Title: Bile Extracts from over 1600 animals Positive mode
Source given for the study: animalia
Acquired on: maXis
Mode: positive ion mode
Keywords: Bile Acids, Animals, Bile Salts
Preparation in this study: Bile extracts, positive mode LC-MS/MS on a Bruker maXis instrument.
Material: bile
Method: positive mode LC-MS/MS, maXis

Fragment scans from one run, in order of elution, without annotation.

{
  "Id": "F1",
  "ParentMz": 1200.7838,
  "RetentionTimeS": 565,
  "peak_list": [[1197.764, 6], [1198.756, 3], [1198.810, 4], [1200.781, 100]]
}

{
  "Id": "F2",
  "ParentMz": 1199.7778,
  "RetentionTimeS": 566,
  "peak_list": [[1198.766, 8], [1199.386, 3], [1199.509, 8], [1199.776, 100], [1200.199, 3]]
}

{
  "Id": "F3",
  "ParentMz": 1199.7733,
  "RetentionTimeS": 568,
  "peak_list": [[175.036, 5], [226.945, 12], [352.907, 5], [362.923, 5], [498.908, 10], [567.365, 5], [794.571, 5], [1197.563, 5], [1197.672, 8], [1197.777, 22], [1199.775, 100]]
}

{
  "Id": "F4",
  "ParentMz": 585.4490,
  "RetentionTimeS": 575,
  "peak_list": [[133.969, 3], [156.987, 3], [158.950, 4], [176.064, 4], [200.951, 5], [226.947, 9], [280.986, 3], [312.026, 3], [312.914, 3], [529.326, 3], [529.390, 6], [530.388, 6], [556.534, 4], [582.646, 3], [583.467, 7], [585.454, 100]]
}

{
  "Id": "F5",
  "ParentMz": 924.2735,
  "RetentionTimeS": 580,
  "peak_list": [[135.003, 8], [158.962, 8], [167.058, 13], [168.053, 7], [223.065, 27], [225.037, 16], [226.951, 46], [243.938, 6], [244.935, 7], [270.978, 9], [284.948, 7], [285.008, 26], [297.075, 8], [299.065, 39], [300.060, 21], [301.057, 6], [341.021, 10], [345.976, 8], [355.064, 100], [356.006, 6], [356.062, 26], [357.074, 22], [359.031, 46], [371.101, 31], [372.092, 6], [373.075, 21], [374.079, 9], [375.071, 11], [387.265, 6], [415.039, 7], [429.089, 40], [430.044, 7], [430.100, 12], [445.047, 6], [446.130, 10], [448.937, 7]]
}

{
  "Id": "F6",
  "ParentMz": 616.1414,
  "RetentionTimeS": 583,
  "peak_list": [[167.058, 5], [168.053, 3], [169.053, 4], [223.083, 2], [226.955, 2], [239.094, 8], [240.099, 5], [241.091, 10], [242.097, 4], [285.011, 4], [286.012, 4], [287.008, 8], [288.010, 3], [289.004, 2], [299.066, 5], [300.062, 5], [301.058, 10], [302.048, 3], [303.051, 2], [304.020, 3], [305.017, 3], [306.014, 3], [355.068, 5], [356.073, 10], [357.065, 15], [358.068, 11], [359.069, 8], [374.087, 2], [375.068, 2], [417.035, 2], [420.986, 5], [421.994, 4], [613.446, 2], [613.486, 3], [614.479, 2], [616.139, 100]]
}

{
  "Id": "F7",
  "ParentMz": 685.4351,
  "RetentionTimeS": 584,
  "peak_list": [[683.433, 1], [685.435, 100]]
}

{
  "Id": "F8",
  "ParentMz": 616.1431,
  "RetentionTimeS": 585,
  "peak_list": [[167.031, 4], [167.060, 9], [216.922, 5], [218.920, 4], [226.957, 9], [239.094, 8], [240.092, 12], [241.091, 16], [242.096, 8], [269.993, 4], [285.014, 10], [287.009, 11], [288.006, 5], [289.004, 5], [299.061, 9], [300.060, 9], [301.056, 17], [302.064, 9], [303.026, 5], [303.056, 6], [304.022, 6], [305.024, 8], [346.987, 4], [355.077, 6], [356.073, 10], [357.074, 17], [358.069, 12], [359.067, 5], [418.043, 5], [420.987, 6], [421.998, 5], [422.996, 7], [613.491, 11], [613.549, 7], [614.493, 4], [616.141, 100]]
}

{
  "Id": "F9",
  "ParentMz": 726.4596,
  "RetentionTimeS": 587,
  "peak_list": [[685.434, 100], [686.438, 45], [687.442, 11]]
}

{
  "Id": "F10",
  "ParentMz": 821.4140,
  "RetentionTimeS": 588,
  "peak_list": [[216.921, 2], [226.945, 3], [685.203, 2], [685.432, 100], [686.439, 40], [687.442, 11], [688.420, 3]]
}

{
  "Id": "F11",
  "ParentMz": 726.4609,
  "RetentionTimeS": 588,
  "peak_list": [[685.434, 100], [686.437, 44], [687.441, 11]]
}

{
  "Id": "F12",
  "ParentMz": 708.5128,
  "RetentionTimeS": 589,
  "peak_list": [[97.104, 5], [158.967, 6], [159.964, 5], [169.037, 4], [189.133, 5], [200.946, 7], [216.917, 6], [226.951, 12], [244.059, 5], [281.004, 6], [306.205, 5], [307.110, 7], [339.196, 4], [352.887, 6], [364.906, 4], [372.988, 5], [439.202, 25], [440.197, 10], [495.197, 9], [495.261, 100], [496.193, 9], [496.263, 29], [551.220, 8], [551.327, 86], [552.328, 36], [553.331, 9], [573.487, 6], [607.393, 80], [608.389, 32], [609.328, 9], [610.416, 5], [663.454, 56], [664.441, 13], [665.470, 6], [705.547, 7], [706.445, 5]]
}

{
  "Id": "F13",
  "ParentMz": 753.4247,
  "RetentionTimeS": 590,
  "peak_list": [[146.088, 3], [158.960, 4], [176.092, 3], [179.086, 4], [181.147, 3], [216.927, 8], [218.906, 4], [226.932, 3], [226.956, 4], [242.898, 5], [287.013, 3], [325.198, 3], [344.053, 3], [450.844, 3], [551.343, 7], [571.529, 5], [608.411, 3], [613.494, 3], [663.422, 3], [685.277, 4], [685.435, 100], [685.578, 6], [686.226, 3], [686.437, 45], [687.000, 3], [687.438, 17], [688.629, 5], [726.454, 4]]
}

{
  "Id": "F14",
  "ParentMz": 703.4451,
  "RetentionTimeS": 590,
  "peak_list": [[158.962, 30], [159.968, 3], [162.053, 5], [165.041, 3], [184.073, 7], [206.964, 4], [226.896, 5], [226.954, 100], [227.954, 4], [249.150, 5], [293.210, 3], [294.932, 13], [339.295, 4], [362.920, 10], [475.023, 4], [495.265, 4], [551.318, 4], [569.405, 4], [569.453, 4], [573.446, 4], [574.512, 4], [663.457, 6], [700.598, 8], [701.523, 10], [701.589, 8]]
}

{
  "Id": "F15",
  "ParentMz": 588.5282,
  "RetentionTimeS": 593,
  "peak_list": [[134.017, 5], [148.081, 4], [158.957, 7], [204.983, 3], [209.114, 4], [216.925, 8], [226.945, 5], [247.112, 4], [314.145, 3], [585.500, 5], [586.505, 9], [586.548, 8], [588.527, 100]]
}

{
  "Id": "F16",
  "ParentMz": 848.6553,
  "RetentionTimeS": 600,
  "peak_list": [[135.006, 4], [158.953, 5], [174.955, 6], [185.050, 4], [186.110, 7], [200.951, 4], [206.116, 4], [206.906, 4], [216.918, 11], [225.033, 4], [226.948, 40], [245.114, 5], [336.876, 4], [352.899, 4], [363.227, 4], [364.996, 4], [422.884, 4], [511.427, 4], [846.605, 4], [848.656, 100]]
}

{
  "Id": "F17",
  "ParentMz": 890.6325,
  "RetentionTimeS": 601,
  "peak_list": [[116.989, 7], [135.001, 9], [158.960, 19], [216.925, 8], [218.919, 8], [226.944, 32], [294.929, 5], [336.910, 5], [362.928, 13], [394.875, 5], [512.271, 5], [685.384, 6], [822.630, 100], [823.653, 38], [824.655, 11], [844.594, 6]]
}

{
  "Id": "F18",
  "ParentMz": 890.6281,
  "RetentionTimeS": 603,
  "peak_list": [[135.007, 6], [158.966, 8], [184.984, 4], [216.916, 10], [226.948, 19], [243.930, 5], [270.981, 4], [344.951, 3], [361.295, 3], [619.490, 4], [688.630, 3], [822.431, 7], [822.471, 6], [822.639, 100], [823.461, 4], [823.517, 4], [823.617, 27], [823.654, 33], [824.451, 3], [824.524, 5], [824.657, 10]]
}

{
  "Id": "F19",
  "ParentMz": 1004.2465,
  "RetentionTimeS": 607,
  "peak_list": [[150.041, 2], [158.961, 6], [218.916, 2], [223.054, 4], [225.043, 2], [226.889, 1], [226.953, 11], [286.011, 1], [287.012, 1], [299.061, 3], [300.051, 1], [343.019, 1], [354.998, 1], [355.070, 6], [356.061, 2], [357.025, 2], [357.063, 3], [358.049, 1], [359.029, 6], [361.015, 2], [362.926, 5], [371.092, 3], [372.102, 2], [373.099, 3], [374.090, 2], [375.087, 1], [387.116, 1], [415.012, 2], [429.062, 2], [429.091, 2], [430.054, 1], [431.072, 2], [432.030, 1], [432.079, 1], [498.862, 1], [1004.248, 100]]
}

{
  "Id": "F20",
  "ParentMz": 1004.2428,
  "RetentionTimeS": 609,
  "peak_list": [[158.962, 6], [168.059, 3], [200.948, 5], [218.920, 4], [225.059, 3], [226.949, 41], [227.899, 3], [243.937, 6], [256.916, 3], [270.986, 4], [285.048, 4], [294.938, 4], [336.919, 4], [345.003, 4], [355.071, 8], [356.075, 8], [357.077, 4], [358.071, 4], [359.019, 4], [360.024, 4], [362.927, 10], [363.016, 4], [364.037, 3], [371.107, 4], [373.107, 5], [374.075, 6], [392.890, 4], [402.961, 4], [429.078, 3], [430.897, 9], [447.111, 5], [460.878, 4], [488.865, 4], [501.991, 4], [553.552, 6], [1004.239, 100]]
}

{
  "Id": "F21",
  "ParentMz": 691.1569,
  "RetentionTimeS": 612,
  "peak_list": [[135.003, 5], [158.965, 4], [169.051, 3], [175.037, 3], [181.087, 4], [200.948, 5], [216.886, 3], [216.914, 7], [218.924, 3], [225.062, 4], [226.912, 2], [226.947, 27], [227.034, 3], [240.092, 4], [286.019, 2], [301.067, 3], [305.002, 3], [351.005, 3], [359.068, 3], [360.020, 3], [361.005, 4], [362.024, 4], [363.016, 3], [363.039, 3], [431.032, 3], [432.096, 3], [433.056, 3], [687.435, 8], [688.539, 3], [688.981, 3], [689.152, 100], [689.471, 3], [689.528, 4], [689.562, 4], [689.624, 3], [691.160, 59]]
}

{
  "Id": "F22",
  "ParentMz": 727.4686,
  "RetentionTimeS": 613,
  "peak_list": [[132.093, 3], [158.964, 9], [167.060, 3], [184.072, 4], [200.907, 3], [200.941, 5], [216.923, 7], [218.916, 4], [226.950, 17], [252.880, 3], [287.245, 3], [341.022, 5], [355.071, 6], [356.080, 3], [359.018, 7], [360.023, 5], [429.095, 4], [545.347, 3], [588.521, 3], [592.501, 5], [595.476, 5], [657.533, 4], [660.594, 5], [685.291, 6], [685.346, 16], [685.432, 100], [686.437, 45], [687.448, 15], [703.440, 5], [723.541, 4], [725.518, 5], [725.622, 4], [727.459, 26]]
}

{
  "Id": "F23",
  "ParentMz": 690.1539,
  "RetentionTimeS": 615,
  "peak_list": [[158.965, 9], [167.054, 7], [168.053, 5], [169.058, 3], [195.095, 4], [216.920, 19], [217.002, 3], [223.085, 6], [225.034, 6], [226.045, 10], [226.902, 5], [226.949, 21], [239.091, 5], [240.101, 3], [241.096, 7], [281.059, 4], [287.006, 6], [301.060, 5], [305.013, 4], [352.886, 4], [359.034, 10], [360.028, 11], [361.021, 22], [362.034, 15], [363.000, 4], [420.999, 4], [431.076, 7], [432.073, 5], [433.078, 3], [686.439, 18], [686.574, 4], [687.334, 3], [687.437, 13], [687.616, 5], [688.463, 4], [690.153, 100]]
}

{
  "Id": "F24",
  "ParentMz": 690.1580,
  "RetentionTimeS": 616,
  "peak_list": [[110.026, 10], [153.050, 10], [158.959, 46], [167.054, 20], [168.050, 15], [216.917, 54], [217.090, 14], [225.047, 27], [226.950, 62], [227.036, 18], [239.094, 12], [241.095, 11], [271.988, 12], [280.161, 15], [301.058, 10], [352.878, 17], [355.043, 10], [357.055, 12], [359.032, 16], [361.024, 18], [362.041, 18], [400.990, 11], [431.065, 13], [625.560, 10], [686.404, 31], [686.438, 46], [686.551, 11], [686.652, 24], [687.374, 11], [687.426, 22], [687.462, 19], [687.538, 14], [687.587, 15], [688.453, 18], [688.552, 22], [690.162, 100]]
}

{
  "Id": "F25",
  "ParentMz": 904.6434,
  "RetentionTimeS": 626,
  "peak_list": [[158.963, 16], [200.950, 4], [218.929, 5], [226.951, 96], [227.947, 5], [243.928, 5], [270.976, 4], [280.056, 6], [294.938, 13], [354.988, 4], [362.921, 25], [430.917, 29], [493.919, 5], [498.887, 7], [558.867, 4], [701.467, 5], [836.446, 8], [836.659, 100], [837.650, 55], [838.603, 16], [838.674, 17], [839.663, 4], [858.615, 4]]
}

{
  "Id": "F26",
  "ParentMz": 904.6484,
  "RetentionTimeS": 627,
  "peak_list": [[158.965, 20], [159.969, 5], [200.948, 6], [216.919, 5], [226.951, 96], [227.950, 8], [270.985, 8], [294.940, 13], [336.903, 5], [362.917, 27], [430.915, 29], [497.020, 4], [498.888, 5], [509.193, 5], [562.262, 5], [563.256, 4], [566.904, 5], [826.458, 4], [836.392, 5], [836.491, 11], [836.664, 100], [837.454, 6], [837.504, 6], [837.669, 79], [838.667, 16], [858.622, 7]]
}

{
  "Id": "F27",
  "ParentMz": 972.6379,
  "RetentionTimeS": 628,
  "peak_list": [[108.962, 5], [158.931, 4], [158.964, 5], [200.954, 7], [226.951, 100], [227.957, 7], [256.853, 5], [270.979, 7], [292.970, 5], [294.916, 4], [294.936, 5], [301.214, 6], [320.186, 5], [328.247, 4], [352.895, 4], [362.833, 4], [362.928, 37], [379.242, 5], [404.925, 5], [420.886, 5], [430.807, 6], [430.917, 41], [471.306, 4], [498.859, 6], [498.917, 5], [566.898, 7], [630.447, 5], [705.557, 4], [836.538, 7], [836.663, 84], [837.503, 5], [837.665, 45], [838.685, 13], [839.624, 4], [839.690, 5]]
}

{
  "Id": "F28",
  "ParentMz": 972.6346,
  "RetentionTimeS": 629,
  "peak_list": [[135.008, 6], [156.986, 6], [158.963, 13], [162.991, 5], [226.953, 100], [270.988, 7], [294.937, 14], [352.887, 5], [358.919, 6], [362.928, 47], [393.219, 7], [430.913, 40], [434.998, 5], [498.897, 11], [522.250, 5], [566.897, 9], [636.787, 5], [675.613, 6], [808.488, 5], [836.438, 8], [836.564, 18], [836.659, 80], [837.532, 11], [837.594, 15], [837.667, 52], [838.603, 11], [838.661, 25]]
}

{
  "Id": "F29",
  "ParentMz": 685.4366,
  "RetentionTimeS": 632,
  "peak_list": [[133.978, 4], [139.148, 4], [158.963, 9], [162.037, 4], [181.055, 4], [216.931, 5], [222.112, 4], [225.015, 5], [226.940, 5], [239.103, 4], [253.158, 5], [260.948, 5], [285.013, 4], [299.027, 5], [299.068, 7], [300.054, 5], [317.190, 7], [330.824, 5], [348.967, 5], [355.067, 8], [356.023, 4], [359.038, 10], [373.084, 6], [419.007, 4], [429.081, 7], [547.468, 4], [616.558, 18], [682.526, 5], [682.596, 5], [683.336, 6], [683.439, 45], [683.561, 5], [683.617, 5], [685.434, 100]]
}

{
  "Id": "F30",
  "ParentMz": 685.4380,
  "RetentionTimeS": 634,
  "peak_list": [[107.970, 5], [158.962, 8], [200.948, 11], [216.908, 5], [221.085, 6], [226.950, 7], [276.966, 4], [317.208, 8], [355.048, 7], [356.074, 4], [359.024, 7], [361.027, 6], [479.017, 4], [599.554, 4], [616.525, 19], [616.565, 43], [617.561, 20], [618.566, 6], [683.281, 5], [683.444, 34], [683.539, 4], [685.430, 100]]
}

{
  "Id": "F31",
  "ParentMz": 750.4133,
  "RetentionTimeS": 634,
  "peak_list": [[135.003, 6], [158.950, 5], [172.969, 5], [200.956, 7], [205.088, 4], [216.923, 6], [226.947, 15], [231.062, 5], [243.930, 4], [270.973, 25], [271.968, 5], [272.976, 5], [279.174, 5], [410.956, 4], [544.249, 5], [616.566, 20], [617.505, 5], [617.578, 12], [686.608, 6], [693.290, 4], [693.343, 8], [694.367, 5], [694.462, 5], [709.281, 16], [709.384, 100], [710.255, 5], [710.316, 11], [710.393, 52], [711.381, 39], [712.384, 31]]
}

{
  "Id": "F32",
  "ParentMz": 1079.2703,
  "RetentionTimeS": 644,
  "peak_list": [[158.965, 5], [162.056, 3], [174.947, 4], [225.068, 3], [226.951, 26], [243.939, 3], [270.968, 5], [294.935, 7], [299.067, 5], [312.046, 4], [328.982, 3], [336.927, 4], [354.899, 5], [355.068, 6], [357.069, 3], [361.025, 11], [362.928, 8], [363.932, 3], [371.096, 6], [416.052, 4], [423.937, 3], [430.911, 4], [464.896, 5], [472.879, 3], [498.843, 3], [566.895, 4], [808.492, 9], [1076.994, 3], [1077.092, 6], [1077.273, 91], [1077.391, 3], [1079.269, 100]]
}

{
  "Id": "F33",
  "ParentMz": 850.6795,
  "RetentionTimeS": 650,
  "peak_list": [[95.063, 6], [97.094, 6], [158.917, 5], [158.969, 10], [172.028, 5], [226.952, 40], [238.946, 5], [298.974, 6], [314.999, 6], [337.153, 5], [381.847, 5], [386.933, 8], [441.100, 5], [647.491, 6], [673.550, 6], [716.664, 9], [850.680, 100]]
}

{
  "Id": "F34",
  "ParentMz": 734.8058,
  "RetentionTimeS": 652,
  "peak_list": [[158.968, 21], [159.971, 5], [184.068, 6], [191.140, 5], [201.213, 4], [216.926, 5], [226.910, 7], [226.950, 100], [324.902, 8], [362.917, 7], [430.922, 6], [597.469, 6], [667.482, 5], [668.595, 9], [732.576, 5], [732.615, 10]]
}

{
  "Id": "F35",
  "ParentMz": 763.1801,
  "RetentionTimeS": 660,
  "peak_list": [[158.963, 11], [167.053, 29], [169.057, 11], [200.951, 15], [216.871, 5], [216.924, 16], [225.047, 17], [226.906, 6], [226.951, 39], [227.025, 6], [239.096, 17], [240.099, 9], [241.094, 12], [243.096, 6], [270.975, 15], [281.042, 6], [299.062, 15], [300.059, 27], [301.057, 18], [302.064, 6], [319.070, 6], [344.976, 6], [355.066, 14], [357.079, 6], [358.061, 7], [358.952, 6], [359.029, 22], [360.025, 21], [361.031, 11], [362.029, 12], [416.041, 11], [417.033, 7], [421.227, 6], [431.065, 8], [761.657, 6], [763.172, 100]]
}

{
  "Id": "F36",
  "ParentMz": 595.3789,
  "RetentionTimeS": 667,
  "peak_list": [[158.961, 25], [213.010, 9], [226.957, 19], [254.977, 8], [255.058, 5], [311.302, 5], [324.901, 8], [340.359, 5], [593.345, 5], [595.385, 100]]
}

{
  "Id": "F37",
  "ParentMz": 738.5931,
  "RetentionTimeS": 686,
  "peak_list": [[135.004, 7], [158.965, 10], [182.974, 4], [200.950, 5], [226.949, 15], [294.938, 6], [431.340, 4], [475.297, 3], [670.466, 6], [670.610, 100], [671.615, 52], [672.615, 10], [674.607, 9]]
}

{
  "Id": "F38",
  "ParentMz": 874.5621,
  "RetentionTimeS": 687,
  "peak_list": [[111.119, 5], [158.963, 52], [226.915, 15], [226.951, 100], [227.954, 6], [265.904, 5], [265.968, 6], [270.974, 7], [323.096, 6], [324.911, 5], [329.241, 5], [362.924, 5], [437.167, 5], [490.863, 5], [668.576, 5], [670.541, 5], [670.614, 31], [671.508, 5], [671.591, 6], [808.494, 7], [870.675, 6]]
}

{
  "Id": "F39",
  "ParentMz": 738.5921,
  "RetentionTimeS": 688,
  "peak_list": [[134.980, 4], [174.980, 4], [226.951, 26], [243.949, 4], [670.471, 7], [670.603, 100], [671.511, 4], [671.606, 52], [672.555, 5], [672.620, 14], [674.601, 11], [675.586, 4]]
}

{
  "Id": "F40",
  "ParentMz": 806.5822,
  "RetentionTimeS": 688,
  "peak_list": [[158.967, 10], [170.156, 4], [184.070, 4], [226.950, 15], [228.037, 4], [265.963, 4], [307.211, 5], [327.936, 4], [670.505, 8], [670.606, 100], [671.614, 63], [672.625, 18], [674.595, 15], [739.590, 4]]
}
